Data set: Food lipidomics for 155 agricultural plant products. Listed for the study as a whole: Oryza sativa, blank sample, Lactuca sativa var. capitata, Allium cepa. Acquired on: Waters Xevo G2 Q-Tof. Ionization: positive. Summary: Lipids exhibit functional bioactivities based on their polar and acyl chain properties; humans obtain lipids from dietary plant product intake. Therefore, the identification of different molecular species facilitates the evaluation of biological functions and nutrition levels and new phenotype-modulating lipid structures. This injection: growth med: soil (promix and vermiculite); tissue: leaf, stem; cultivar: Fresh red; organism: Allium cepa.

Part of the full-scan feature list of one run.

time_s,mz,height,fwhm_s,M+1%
76,332.283,5.8e2,3,-
76,582.963,4.0e2,5,-
76,191.069,3.6e2,3,-
76,279.157,1.6e3,5,-
76,326.149,7.9e2,2,-
76,207.049,5.2e2,2,-
76,131.054,3.3e2,9,-
77,279.160,1.4e3,6,-
77,267.178,7.7e2,2,-
77,327.231,4.6e2,2,-
77,518.315,1.3e3,3,-
77,420.962,3.4e2,3,-
77,171.151,6.9e2,3,-
77,241.203,4.1e2,2,-
77,280.167,2.8e2,2,-
77,518.324,1.5e3,6,-
77,169.088,5.3e2,2,-
77,181.124,3.1e2,4,-
78,167.036,4.3e2,3,-
78,298.965,3.0e2,2,-
78,300.993,7.1e2,2,-
78,144.975,3.8e2,3,-
78,235.039,3.7e2,2,-
78,280.161,3.3e2,2,-
78,265.142,3.8e2,2,-
79,383.259,1.1e3,2,-
79,332.277,4.5e2,2,-
79,268.195,4.3e2,2,-
80,145.018,4.3e2,1,-
80,342.301,4.1e2,2,-
80,655.399,3.2e2,1,-
80,267.003,5.3e2,3,-
80,600.406,3.8e2,1,-
81,269.188,3.4e2,2,-
81,601.418,5.7e2,1,-
81,235.036,3.4e2,3,-
81,399.257,2.8e2,3,-
81,129.040,2.8e2,3,-
81,295.206,2.6e2,2,-
81,147.933,7.4e2,9,-
81,118.087,4.9e2,7,-
81,269.196,4.0e2,5,-
81,268.190,3.2e2,2,-
81,181.121,3.0e2,5,-
82,316.319,6.1e2,2,-
82,129.104,4.2e2,2,-
82,188.957,5.4e2,1,-
82,342.295,4.9e2,2,-
82,190.958,7.4e2,9,-
83,170.129,6.9e2,21,-
83,582.960,3.0e2,2,-
83,144.983,6.3e2,3,-
83,199.177,4.7e2,1,-
83,599.418,4.8e2,2,-
83,103.957,3.3e2,1,-
83,187.133,3.2e2,2,-
83,146.983,2.9e2,5,-
84,582.967,3.5e2,3,-
84,147.031,2.6e2,4,-
84,129.101,3.3e2,2,-
85,601.436,6.8e2,3,-
85,199.170,3.7e2,2,-
85,155.977,3.7e2,4,-
85,207.161,2.7e2,3,-
85,492.943,5.3e2,2,-
85,196.999,3.3e2,2,-
85,490.937,5.4e2,3,-
85,492.926,4.2e2,3,-
86,618.417,7.1e2,3,-
86,601.421,6.7e2,10,-
86,188.961,6.6e2,3,-
86,131.052,5.1e2,2,-
86,538.916,3.7e2,5,-
86,1017.555,3.2e2,3,-
86,534.914,9.0e2,3,-
86,599.414,6.5e2,6,-
87,311.257,6.8e2,3,-
88,298.278,4.0e2,4,-
88,832.620,7.6e2,4,-
88,277.214,4.0e2,4,-
88,171.152,3.9e2,4,-
88,145.012,2.6e2,6,-
89,532.348,1.1e3,6,35
89,534.925,9.1e2,5,-
89,602.423,4.0e2,6,-
89,188.956,9.9e2,4,-
89,146.980,4.1e2,5,-
89,537.915,3.9e2,5,-
90,537.303,1.0e3,4,-
90,118.087,4.8e2,5,-
90,199.170,4.1e2,4,-
90,330.946,4.0e2,8,-
90,311.250,2.9e2,4,-
90,497.302,9.7e2,3,-
90,221.156,6.2e2,6,-
90,335.251,2.8e2,4,-
91,391.260,3.8e2,4,-
92,203.059,3.0e2,3,-
92,619.440,2.9e2,5,-
92,300.294,2.7e2,4,-
92,235.031,2.7e2,5,-
93,492.937,6.2e2,5,-
93,373.192,5.1e2,2,-
93,219.183,3.3e2,2,-
93,538.303,2.5e2,4,-
93,118.083,4.3e2,7,-
93,115.055,2.6e2,2,-
93,190.959,4.7e2,5,-
93,296.207,3.0e2,3,-
93,536.913,1.3e3,11,-
94,383.262,3.3e2,2,-
94,602.433,3.2e2,3,-
94,538.916,2.8e2,2,-
94,266.999,1.3e3,10,-
94,181.124,4.2e2,1,-
94,118.091,2.8e2,3,-
94,203.055,2.6e2,2,-
94,411.006,2.6e2,2,-
94,113.042,7.6e2,3,-
94,301.222,5.2e2,2,-
94,139.051,3.9e2,2,-
94,255.235,3.6e2,2,-
94,171.150,3.1e2,3,-
94,583.424,8.8e2,2,-
94,317.291,3.5e2,3,-
94,144.986,3.4e2,1,-
94,131.049,3.2e2,1,-
95,317.285,2.7e2,3,-
95,601.426,7.5e2,3,-
95,149.023,4.9e2,16,-
95,187.134,3.5e2,2,-
95,538.985,3.0e2,2,-
95,283.204,2.8e2,1,-
95,313.273,5.9e2,3,-
95,537.293,3.0e2,2,-
95,538.906,3.0e2,2,-
95,830.593,2.8e2,2,-
95,267.004,9.8e2,2,-
95,337.274,5.0e2,4,-
95,353.273,4.6e2,3,-
96,301.217,7.6e2,3,-
96,149.027,4.1e2,3,-
96,490.953,3.7e2,1,-
96,600.410,3.2e2,2,-
96,298.975,3.3e2,2,-
96,478.289,1.4e3,4,-
96,316.288,1.4e3,3,-
96,299.280,9.9e2,3,-
96,580.954,4.1e2,1,-
96,149.930,6.8e2,3,-
96,585.420,2.5e2,3,-
97,188.960,8.2e2,2,-
97,144.982,8.1e2,2,-
97,582.953,2.8e2,2,-
97,404.240,6.7e2,4,-
97,118.088,5.7e2,5,-
97,522.340,4.9e2,2,-
97,197.002,2.9e2,1,-
97,284.332,7.9e2,4,26
97,181.121,3.4e2,2,-
98,329.158,1.2e3,4,29
98,852.513,7.1e2,2,23
98,344.310,4.9e2,2,-
98,187.125,3.0e2,2,-
98,490.936,2.7e2,3,-
98,267.179,2.6e2,2,-
98,213.074,4.6e2,1,-
98,155.975,2.9e2,3,-
98,273.097,4.3e2,3,-
98,343.303,2.9e2,4,-
99,187.133,7.1e2,4,-
99,298.969,4.0e2,2,-
99,602.423,6.6e2,3,23
99,584.415,6.3e2,8,-
99,328.280,3.3e2,1,-
99,534.913,3.0e2,2,-
99,852.550,2.8e2,1,-
99,583.407,1.0e3,3,-
99,344.321,8.6e2,2,-
99,404.234,6.4e2,3,-
99,852.496,5.5e2,3,-
99,149.927,3.4e2,1,-
99,199.164,5.4e2,2,-
99,824.571,3.5e2,2,-
99,299.275,2.6e2,1,-
100,409.270,1.2e3,1,-
100,267.001,1.1e3,5,-
100,342.299,9.4e2,6,-
100,582.959,2.8e2,3,-
100,314.951,5.3e2,2,-
100,118.086,5.5e2,4,-
100,655.424,4.0e2,4,-
100,144.984,5.4e2,5,-
100,388.986,4.4e2,3,-
100,655.406,3.9e2,4,64
100,585.426,3.2e2,3,-
100,617.411,2.8e2,2,-
101,688.507,4.8e2,2,-
101,171.148,4.3e2,5,-
101,369.127,4.0e2,2,-
101,852.518,3.7e2,1,-
101,303.309,3.9e2,3,-
101,736.519,3.7e2,4,-
101,391.276,3.0e2,4,-
101,190.959,8.1e2,8,-
101,298.973,6.5e2,4,-
101,196.999,3.9e2,1,-
101,144.977,3.9e2,2,-
101,521.348,1.6e3,1,-
101,228.235,1.2e3,2,-
101,505.311,4.3e2,3,-
101,616.412,3.1e2,3,-
101,854.522,2.8e2,4,-
101,536.913,2.7e2,5,-
102,601.418,1.3e3,3,-
102,601.427,1.4e3,4,-
102,314.948,7.4e2,3,-
102,303.313,4.7e2,2,-
102,199.169,4.3e2,2,-
102,522.343,3.0e2,2,-
102,619.426,7.3e2,3,-
103,538.352,4.5e2,5,-
103,408.266,4.0e2,3,-
103,295.210,2.5e2,3,-
103,303.215,7.4e2,4,-
103,425.088,4.2e2,2,-
103,269.000,3.8e2,3,-
103,391.262,3.7e2,1,-
103,131.055,3.2e2,2,-
103,304.301,2.8e2,3,-
103,326.377,7.2e2,3,-
103,600.478,3.3e2,3,-
104,275.156,1.1e3,2,-
104,144.982,5.0e2,3,-
104,316.282,3.4e2,4,-
104,297.225,2.7e2,2,-
104,521.347,4.5e2,3,-
104,303.720,3.4e2,2,-
104,714.510,2.6e2,3,-
104,373.721,4.9e2,2,-
104,188.957,7.1e2,3,-
104,332.314,5.1e2,5,-
104,617.419,3.2e2,3,-
105,486.347,4.7e2,3,-
105,848.491,6.2e2,2,-
105,332.318,5.1e2,3,-
105,303.225,4.9e2,4,-
105,350.257,4.4e2,2,-
105,149.020,4.0e2,1,-
105,174.127,1.3e3,5,-
105,556.442,8.1e2,2,-
105,113.043,7.8e2,3,-
105,838.526,6.1e2,1,-
105,305.248,4.2e2,2,-
105,187.138,3.2e2,3,-
105,340.397,3.1e2,1,-
105,1355.403,2.7e2,2,-
105,603.413,6.5e2,2,-
105,442.313,4.6e2,3,-
105,309.229,2.9e2,5,-
106,618.431,1.2e3,2,60
106,273.154,8.9e2,4,-
106,170.130,5.0e2,5,-
106,1017.057,4.5e2,5,67
106,207.158,4.5e2,4,-
106,319.300,3.8e2,1,-
106,367.263,9.6e2,6,-
106,672.418,5.7e2,6,-
106,298.975,4.6e2,4,-
106,617.429,3.9e2,1,-
106,1356.084,3.9e2,4,-
106,199.168,3.7e2,4,-
106,136.958,2.7e2,7,-
107,518.345,9.0e2,3,-
107,840.552,3.7e2,5,-
107,182.988,3.5e2,3,-
107,658.398,3.3e2,2,-
107,615.395,5.9e2,3,-
107,512.411,5.4e2,3,-
107,673.440,4.3e2,3,-
107,532.353,3.8e2,3,-
107,568.896,3.8e2,5,-
107,311.188,2.9e2,5,-
107,659.419,2.6e2,5,-
108,574.366,4.4e2,4,-
108,300.296,3.3e2,3,-
109,241.108,9.0e2,3,-
109,602.426,8.0e2,5,-
109,147.932,7.9e2,20,-
109,618.399,4.8e2,6,-
109,356.324,2.5e2,4,-
109,398.278,1.4e3,5,-
109,267.001,9.6e2,6,-
109,742.474,4.0e2,6,-
109,620.424,3.3e2,5,-
109,842.503,2.6e2,3,-
110,382.254,6.0e2,5,-
110,536.920,5.5e2,4,-
110,403.253,4.2e2,3,-
110,570.897,3.4e2,8,-
110,238.162,3.2e2,2,-
110,888.520,2.5e2,4,-
110,718.405,4.2e2,3,-
110,146.980,3.0e2,7,-
111,383.252,2.5e2,4,-
111,424.367,9.1e2,3,-
111,170.127,5.1e2,4,-
111,149.020,4.5e2,2,-
111,520.353,3.9e2,2,-
111,207.159,3.4e2,8,-
111,149.027,3.3e2,2,-
111,399.288,6.5e2,1,-
111,147.933,5.8e2,2,-
111,745.422,3.8e2,2,-
111,568.905,3.7e2,2,-
111,129.103,3.6e2,2,-
111,268.998,2.8e2,2,-
111,614.242,5.4e2,3,-
111,407.341,3.7e2,2,-
111,891.554,3.7e2,2,-
111,633.423,2.6e2,6,-
112,320.200,6.7e2,2,-
112,346.294,3.2e2,2,-
112,188.956,7.3e2,1,-
112,356.317,4.5e2,2,-
112,1095.641,4.3e2,2,-
112,118.086,4.3e2,8,-
112,616.415,4.1e2,3,-
112,1351.749,2.9e2,1,-
112,634.428,2.8e2,2,-
112,1014.085,6.1e2,2,-
112,837.521,5.1e2,3,-
112,281.244,3.6e2,2,-
112,301.219,3.4e2,2,-
112,1350.088,1.4e3,4,126
112,144.980,4.8e2,4,-
112,633.411,3.5e2,3,-
113,618.424,1.3e3,3,-
113,1351.425,4.8e2,5,-
113,300.289,3.8e2,5,-
113,672.436,3.6e2,3,-
113,1351.085,1.1e3,3,-
113,345.327,4.0e2,3,-
113,1350.753,1.4e3,4,-
113,838.522,6.5e2,4,-
113,380.336,3.9e2,3,-
113,570.920,2.9e2,3,-
113,497.345,1.2e3,4,-
113,363.310,9.8e2,3,-
113,602.434,7.4e2,3,-
113,600.417,5.3e2,3,-
113,149.023,4.2e2,2,-
113,181.121,3.0e2,2,-
113,841.477,3.0e2,3,-
114,190.958,7.4e2,15,-
114,836.479,7.1e2,2,-
114,171.150,4.6e2,4,-
114,585.441,2.6e2,2,-
114,318.299,7.6e2,4,-
114,319.226,3.1e2,1,-
114,353.260,7.8e2,2,-
114,335.256,3.7e2,2,-
114,391.281,3.5e2,3,-
114,702.452,2.8e2,2,-
114,603.434,4.0e2,3,-
114,1000.592,3.3e2,3,-
115,291.725,6.6e2,4,-
115,149.026,4.7e2,1,-
115,362.237,3.7e2,3,-
115,603.446,2.9e2,2,-
115,673.430,6.2e2,3,-
115,170.133,4.3e2,2,-
115,584.414,3.4e2,4,-
116,261.225,9.1e2,1,-
116,583.420,5.8e2,2,-
116,676.441,5.5e2,2,-
116,170.123,4.2e2,2,-
116,618.433,1.1e3,3,-
116,1012.796,8.5e2,1,-
116,361.724,6.6e2,2,-
116,677.462,5.6e2,2,-
116,1012.543,3.6e2,2,-
116,353.270,1.6e3,2,-
116,601.424,1.6e3,3,-
116,349.255,6.1e2,3,-
116,335.260,5.0e2,1,-
116,523.355,3.8e2,1,-
116,1351.066,2.8e2,3,-
117,346.325,1.1e3,2,-
117,634.425,6.4e2,1,-
117,144.982,4.6e2,3,-
117,1013.792,3.8e2,3,-
117,682.259,3.2e2,3,-
117,690.422,3.0e2,2,-
117,1355.727,2.6e2,2,-
117,170.130,6.1e2,3,-
117,684.275,3.7e2,2,-
117,289.272,3.1e2,5,-
117,147.932,1.3e3,6,-
117,682.274,4.0e2,1,-
